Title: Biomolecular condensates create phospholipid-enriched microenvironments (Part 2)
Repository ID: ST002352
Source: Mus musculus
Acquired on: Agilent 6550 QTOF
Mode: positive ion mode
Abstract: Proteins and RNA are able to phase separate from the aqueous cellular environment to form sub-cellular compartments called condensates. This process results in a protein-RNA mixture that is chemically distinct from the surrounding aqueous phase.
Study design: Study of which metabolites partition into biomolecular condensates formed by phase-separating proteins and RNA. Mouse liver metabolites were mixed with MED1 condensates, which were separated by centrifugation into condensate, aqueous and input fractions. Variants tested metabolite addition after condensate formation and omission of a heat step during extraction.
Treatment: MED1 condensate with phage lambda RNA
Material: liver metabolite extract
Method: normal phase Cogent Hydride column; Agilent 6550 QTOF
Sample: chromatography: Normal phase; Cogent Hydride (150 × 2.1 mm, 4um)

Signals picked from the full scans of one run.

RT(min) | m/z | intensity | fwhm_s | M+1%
0.57 | 391.2 | 4.0e4 | 5 | -
0.59 | 371.3 | 1.4e5 | 4 | -
0.59 | 129.1 | 1.0e5 | 6 | -
0.59 | 149.0 | 6.8e4 | 20 | -
0.59 | 691.0 | 6.2e4 | 5 | -
0.59 | 392.3 | 5.7e4 | 8 | 24
0.59 | 363.3 | 4.0e4 | 4 | -
0.59 | 325.2 | 3.8e4 | 44 | -
0.59 | 1007.1 | 3.8e4 | 4 | -
0.59 | 339.3 | 3.7e4 | 4 | -
0.60 | 293.1 | 8.0e6 | 42 | 11
0.60 | 317.1 | 1.2e6 | 7 | 11
0.60 | 346.0 | 5.0e5 | 9 | 14
0.60 | 650.1 | 2.9e5 | 5 | 22
0.60 | 419.1 | 2.9e5 | 16 | 23
0.60 | 609.1 | 2.5e5 | 16 | 23
0.60 | 89.1 | 1.9e5 | 4 | -
0.60 | 662.1 | 1.5e5 | 5 | 26
0.60 | 235.1 | 1.3e5 | 25 | 12
0.60 | 679.1 | 1.2e5 | 5 | 26
0.60 | 638.1 | 1.1e5 | 18 | 28
0.60 | 451.1 | 7.8e4 | 14 | 30
0.60 | 433.1 | 7.5e4 | 16 | -
0.60 | 187.1 | 7.4e4 | 5 | -
0.60 | 978.1 | 7.0e4 | 4 | 44
0.60 | 342.0 | 6.3e4 | 9 | 23
0.60 | 954.1 | 5.8e4 | 15 | 39
0.60 | 925.2 | 5.8e4 | 10 | 36
0.60 | 285.2 | 5.3e4 | 4 | -
0.60 | 327.2 | 4.8e4 | 4 | -
0.60 | 110.1 | 4.7e4 | 16 | -
0.60 | 355.0 | 4.5e4 | 14 | -
0.60 | 966.2 | 4.1e4 | 4 | -
0.60 | 229.1 | 3.9e4 | 17 | -
0.60 | 437.1 | 3.7e4 | 11 | -
0.62 | 299.3 | 7.8e4 | 4 | -
0.62 | 327.3 | 6.7e4 | 10 | -
0.62 | 283.2 | 6.4e4 | 5 | -
0.62 | 297.2 | 6.3e4 | 5 | -
0.62 | 371.3 | 5.3e4 | 30 | -
0.62 | 382.0 | 4.6e4 | 16 | -
0.64 | 307.1 | 3.4e6 | 25 | 12
0.64 | 292.1 | 1.8e5 | 7 | -
0.64 | 271.2 | 5.6e4 | 5 | -
0.66 | 299.3 | 8.6e4 | 5 | -
0.67 | 269.2 | 8.5e4 | 15 | 29
0.67 | 353.3 | 3.8e4 | 18 | -
0.69 | 327.3 | 7.1e4 | 6 | 21
0.70 | 201.1 | 4.3e5 | 17 | 18
0.70 | 391.3 | 6.5e4 | 36 | -
0.70 | 186.1 | 4.2e4 | 18 | -
0.72 | 269.2 | 1.1e5 | 24 | 22
0.72 | 237.1 | 4.5e4 | 43 | 26
0.72 | 200.1 | 4.4e4 | 42 | -
0.74 | 346.3 | 3.9e4 | 12 | -
0.75 | 327.3 | 7.2e4 | 8 | -
0.75 | 199.2 | 3.9e4 | 43 | -
0.77 | 255.2 | 1.0e5 | 43 | 23
0.77 | 257.2 | 6.3e4 | 20 | -
0.79 | 89.1 | 2.1e5 | 16 | -
0.79 | 901.2 | 4.4e4 | 17 | 36
0.79 | 338.3 | 4.1e4 | 42 | -
0.80 | 292.1 | 1.7e5 | 35 | -
0.80 | 313.3 | 9.6e4 | 19 | -
0.80 | 160.1 | 8.7e4 | 42 | -
0.80 | 213.2 | 6.8e4 | 43 | -
0.80 | 299.2 | 6.2e4 | 16 | 28
0.80 | 61.0 | 6.0e4 | 17 | -
0.80 | 181.1 | 3.8e4 | 10 | -
0.82 | 255.2 | 8.4e4 | 18 | -
0.84 | 297.3 | 7.6e4 | 18 | -
0.84 | 374.3 | 4.0e4 | 18 | -
0.87 | 264.1 | 8.2e4 | 41 | 25
0.87 | 491.3 | 7.6e4 | 9 | 32
0.89 | 660.3 | 6.9e4 | 11 | 30
0.89 | 674.3 | 3.9e4 | 10 | 37
0.90 | 646.3 | 6.7e4 | 11 | 36
0.92 | 341.3 | 6.5e4 | 23 | -
0.92 | 300.3 | 3.9e4 | 10 | -
0.94 | 299.2 | 8.1e4 | 22 | -
0.94 | 452.4 | 3.8e4 | 9 | -
0.95 | 327.3 | 7.2e4 | 13 | -
0.95 | 655.3 | 5.9e4 | 13 | 23
0.95 | 360.3 | 4.0e4 | 8 | -
0.95 | 424.4 | 3.8e4 | 9 | -
0.97 | 415.2 | 1.1e5 | 42 | -
0.97 | 341.3 | 7.0e4 | 11 | -
0.97 | 257.2 | 6.5e4 | 21 | -
0.97 | 355.3 | 5.7e4 | 31 | 32
0.97 | 496.4 | 5.1e4 | 7 | 32
0.97 | 468.4 | 4.5e4 | 7 | 24
0.99 | 251.0 | 2.4e5 | 8 | -
0.99 | 297.3 | 8.6e4 | 22 | 30
0.99 | 475.3 | 6.9e4 | 9 | 33
0.99 | 492.3 | 6.6e4 | 9 | 34
0.99 | 540.4 | 4.9e4 | 6 | -
1.00 | 504.3 | 1.0e6 | 5 | 32
1.00 | 487.3 | 2.0e5 | 5 | 33
1.00 | 327.3 | 8.1e4 | 18 | -
1.00 | 532.4 | 6.6e4 | 7 | 41
1.00 | 545.4 | 5.7e4 | 6 | 42
1.00 | 343.3 | 4.6e4 | 29 | 33
1.00 | 369.3 | 4.5e4 | 36 | -
1.00 | 512.4 | 4.4e4 | 5 | -
1.02 | 313.3 | 9.6e4 | 20 | -
1.02 | 316.2 | 4.0e4 | 27 | -
1.04 | 313.2 | 6.7e4 | 12 | -
1.04 | 346.3 | 4.4e4 | 20 | -
1.04 | 167.1 | 3.7e4 | 10 | -
1.05 | 374.3 | 4.5e4 | 26 | 27
1.05 | 181.1 | 4.3e4 | 14 | -
1.05 | 286.2 | 3.8e4 | 31 | -
1.07 | 60.0 | 1.3e5 | 51 | -
1.08 | 609.1 | 6.2e4 | 13 | 22
1.10 | 311.3 | 6.4e4 | 43 | -
1.10 | 316.2 | 4.3e4 | 8 | -
1.10 | 344.3 | 4.1e4 | 4 | -
1.12 | 496.3 | 7.5e4 | 8 | 32
1.14 | 358.3 | 4.4e4 | 43 | -
1.15 | 313.3 | 1.0e5 | 12 | -
1.15 | 257.2 | 7.4e4 | 22 | 22
1.15 | 330.3 | 5.7e4 | 39 | -
1.15 | 343.3 | 5.0e4 | 15 | -
1.15 | 370.3 | 4.8e4 | 43 | -
1.15 | 346.3 | 4.7e4 | 5 | -
1.15 | 332.2 | 4.5e4 | 25 | -
1.15 | 344.3 | 4.5e4 | 42 | 28
1.15 | 259.2 | 4.1e4 | 42 | -
1.15 | 211.1 | 3.7e4 | 42 | -
1.17 | 299.3 | 9.8e4 | 18 | -
1.17 | 241.2 | 9.7e4 | 42 | -
1.17 | 341.3 | 5.2e4 | 43 | -
1.17 | 229.1 | 5.1e4 | 42 | -
1.17 | 300.3 | 5.0e4 | 21 | -
1.17 | 360.3 | 4.5e4 | 17 | 30
1.17 | 388.3 | 4.1e4 | 16 | 29
1.19 | 241.2 | 1.1e5 | 43 | -
1.19 | 297.3 | 8.4e4 | 26 | -
1.19 | 213.1 | 7.1e4 | 42 | 21
1.19 | 372.3 | 5.0e4 | 44 | -
1.19 | 339.3 | 4.9e4 | 44 | 27
1.19 | 342.3 | 4.7e4 | 39 | -
1.19 | 239.2 | 4.2e4 | 43 | 23
1.19 | 356.3 | 3.9e4 | 43 | -
1.19 | 230.2 | 3.7e4 | 42 | -
1.20 | 297.3 | 8.8e4 | 12 | -
1.20 | 271.2 | 8.0e4 | 42 | 18
1.20 | 355.3 | 6.2e4 | 12 | 21
1.20 | 195.1 | 5.4e4 | 42 | -
1.20 | 260.2 | 4.4e4 | 42 | 21
1.22 | 331.1 | 1.9e5 | 16 | 4
1.22 | 269.2 | 1.3e5 | 19 | 24
1.22 | 255.2 | 1.1e5 | 25 | 21
1.22 | 285.2 | 1.0e5 | 40 | 22
1.22 | 283.3 | 8.6e4 | 38 | 24
1.22 | 285.2 | 8.3e4 | 43 | 27
1.22 | 271.2 | 8.3e4 | 41 | 18
1.22 | 283.2 | 8.1e4 | 43 | 25
1.22 | 353.2 | 8.0e4 | 43 | 23
1.22 | 341.3 | 7.9e4 | 9 | 21
1.22 | 257.2 | 7.3e4 | 15 | 20
1.22 | 59.1 | 6.6e4 | 25 | -
1.22 | 243.2 | 6.3e4 | 36 | 25
1.22 | 131.1 | 6.0e4 | 43 | -
1.22 | 329.3 | 5.4e4 | 42 | -
1.22 | 246.2 | 5.1e4 | 42 | 19
1.22 | 371.3 | 5.0e4 | 15 | 26
1.22 | 369.3 | 5.0e4 | 7 | -
1.22 | 276.2 | 4.9e4 | 42 | 25
1.22 | 287.2 | 4.8e4 | 42 | 20
1.22 | 328.3 | 4.7e4 | 36 | -
1.22 | 357.3 | 4.6e4 | 43 | 31
1.22 | 286.2 | 4.6e4 | 13 | -
1.22 | 355.3 | 4.5e4 | 43 | 29
1.22 | 325.3 | 4.5e4 | 41 | 33
1.22 | 273.2 | 4.0e4 | 42 | -
1.22 | 302.2 | 4.0e4 | 17 | -
1.22 | 272.2 | 3.9e4 | 41 | -
1.22 | 353.3 | 3.8e4 | 40 | -
1.22 | 287.2 | 3.7e4 | 42 | 26
1.23 | 315.1 | 1.3e5 | 13 | 11
1.23 | 313.3 | 1.1e5 | 6 | 19
1.23 | 464.3 | 9.6e4 | 8 | 10
1.23 | 327.3 | 8.8e4 | 12 | 18
1.23 | 227.2 | 8.8e4 | 42 | -
1.23 | 315.3 | 6.8e4 | 42 | 22
1.23 | 301.2 | 6.2e4 | 42 | 18
1.23 | 311.3 | 5.7e4 | 43 | -
1.23 | 432.2 | 5.6e4 | 42 | -
1.23 | 329.1 | 5.5e4 | 13 | -
1.23 | 314.3 | 5.2e4 | 42 | -
1.23 | 181.1 | 4.6e4 | 7 | -
1.23 | 199.1 | 4.6e4 | 42 | -
1.23 | 383.4 | 4.3e4 | 43 | -
1.23 | 316.3 | 4.2e4 | 10 | -
1.23 | 223.2 | 3.8e4 | 42 | -
1.25 | 330.3 | 4.9e4 | 6 | -
1.27 | 792.6 | 1.7e5 | 6 | 57
1.27 | 714.6 | 1.3e5 | 6 | 45
1.27 | 700.6 | 7.9e4 | 5 | 46
